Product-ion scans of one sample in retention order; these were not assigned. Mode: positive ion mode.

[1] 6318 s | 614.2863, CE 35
<pre>
(523.9686 62),
(541.3079 22),
(541.9363 18),
(565.7283 14),
(567.8264 37),
(569.7529 32),
(570.8918 17),
(572.8268 94),
(573.7694 40),
(577.7274 35),
(586.5672 18),
(589.8981 38),
(590.5814 14),
(591.8536 13),
(593.3294 43),
(595.2814 23),
(596.1326 100),
(596.9158 28),
(598.9593 19),
(599.8978 26),
(600.9681 17),
(602.4205 18)
</pre>

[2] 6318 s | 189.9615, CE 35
<pre>
(171.8936 100)
</pre>

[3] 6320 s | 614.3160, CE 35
<pre>
(498.0052 19),
(523.8273 79),
(539.9891 11),
(541.7028 15),
(551.8066 18),
(558.2044 14),
(569.0911 38),
(570.0060 39),
(570.8317 37),
(572.7660 84),
(584.3826 19),
(586.0657 24),
(591.0618 43),
(593.4913 35),
(594.2660 15),
(595.7834 100),
(596.7361 43),
(598.0066 25),
(601.9429 27),
(604.9093 22),
(605.5436 19),
(610.2068 27)
</pre>

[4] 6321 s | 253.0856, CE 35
<pre>
(145.1408 7),
(150.9696 38),
(152.0100 5),
(167.2078 5),
(197.0088 8),
(207.0313 9),
(209.1242 19),
(210.0116 6),
(212.0401 33),
(223.8599 14),
(225.1478 64),
(226.1592 8),
(234.8585 100),
(235.8735 14),
(238.0488 16),
(239.1701 8),
(243.7619 15)
</pre>

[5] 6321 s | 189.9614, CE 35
<pre>
(171.8433 100),
(189.9598 28)
</pre>

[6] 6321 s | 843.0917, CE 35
<pre>
(621.6911 20),
(700.8615 29),
(713.8322 23),
(738.5638 36),
(752.7816 18),
(753.7411 26),
(769.6895 21),
(784.5971 11),
(794.5800 37),
(798.6557 21),
(799.6288 100),
(802.1728 70),
(806.1247 52),
(812.0357 47),
(815.3044 35),
(816.7900 86),
(822.2713 44),
(824.3052 77),
(825.3945 12),
(827.5613 34),
(831.1765 83),
(833.8373 71)
</pre>

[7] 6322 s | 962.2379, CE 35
<pre>
(354.0911 18),
(516.4325 13),
(518.2004 17),
(740.3565 20),
(770.6411 27),
(842.9888 43),
(871.5314 75),
(872.6513 45),
(901.5150 26),
(916.1136 35),
(917.0023 18),
(920.2044 100),
(931.5384 15),
(933.6895 20),
(937.8320 69),
(939.6212 35),
(946.3604 51)
</pre>

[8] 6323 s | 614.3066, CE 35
<pre>
(443.9726 14),
(493.1473 12),
(493.8364 11),
(519.3807 23),
(523.7006 45),
(524.5977 27),
(528.1299 13),
(541.3792 38),
(551.0648 11),
(552.5840 20),
(567.8878 13),
(568.7092 23),
(572.6321 44),
(578.4748 15),
(585.0197 25),
(586.8085 35),
(595.0468 18),
(595.6586 100),
(596.5594 49),
(598.6437 34),
(601.2432 14),
(605.3514 14)
</pre>

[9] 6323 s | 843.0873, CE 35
<pre>
(714.2858 39),
(724.7795 24),
(735.1581 36),
(736.2723 32),
(753.5641 82),
(754.5421 32),
(755.2112 44),
(761.7108 27),
(768.6076 37),
(770.4009 41),
(771.5031 34),
(777.0375 24),
(786.6503 74),
(796.5945 64),
(798.6689 31),
(802.1111 28),
(805.6507 100),
(812.8554 26),
(824.8647 80),
(825.5990 61),
(828.8179 34),
(834.9588 43)
</pre>

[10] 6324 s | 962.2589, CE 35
<pre>
(501.2109 25),
(689.6186 17),
(757.6126 25),
(807.6283 59),
(863.5989 21),
(872.2278 53),
(890.2053 18),
(905.3677 15),
(915.4335 33),
(925.4803 100),
(939.1321 28),
(943.3349 10),
(944.6813 29),
(947.0173 52)
</pre>

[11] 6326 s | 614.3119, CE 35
<pre>
(523.8394 88),
(525.6580 10),
(540.7463 12),
(541.4935 20),
(551.6264 7),
(552.5712 17),
(567.8728 16),
(568.8400 15),
(570.1341 15),
(574.2241 28),
(578.3671 7),
(582.5128 18),
(584.7980 7),
(587.1334 38),
(594.5831 14),
(595.8553 100),
(596.7881 11),
(598.7543 10),
(599.4503 11),
(604.7404 11),
(606.2910 15),
(607.9205 11)
</pre>

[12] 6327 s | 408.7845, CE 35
<pre>
(318.9293 100),
(350.8161 6),
(364.2405 32),
(365.2841 8),
(390.6916 17),
(394.7345 5)
</pre>

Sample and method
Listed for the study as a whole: Petroselinum crispum, blank sample
Mass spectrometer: LTQ-FT (Thermo Fisher Scientific)
Sample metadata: tissue: root; cultivar: Paramount; organism: Petroselinum crispum
Project: LC-MS analysis of parsley
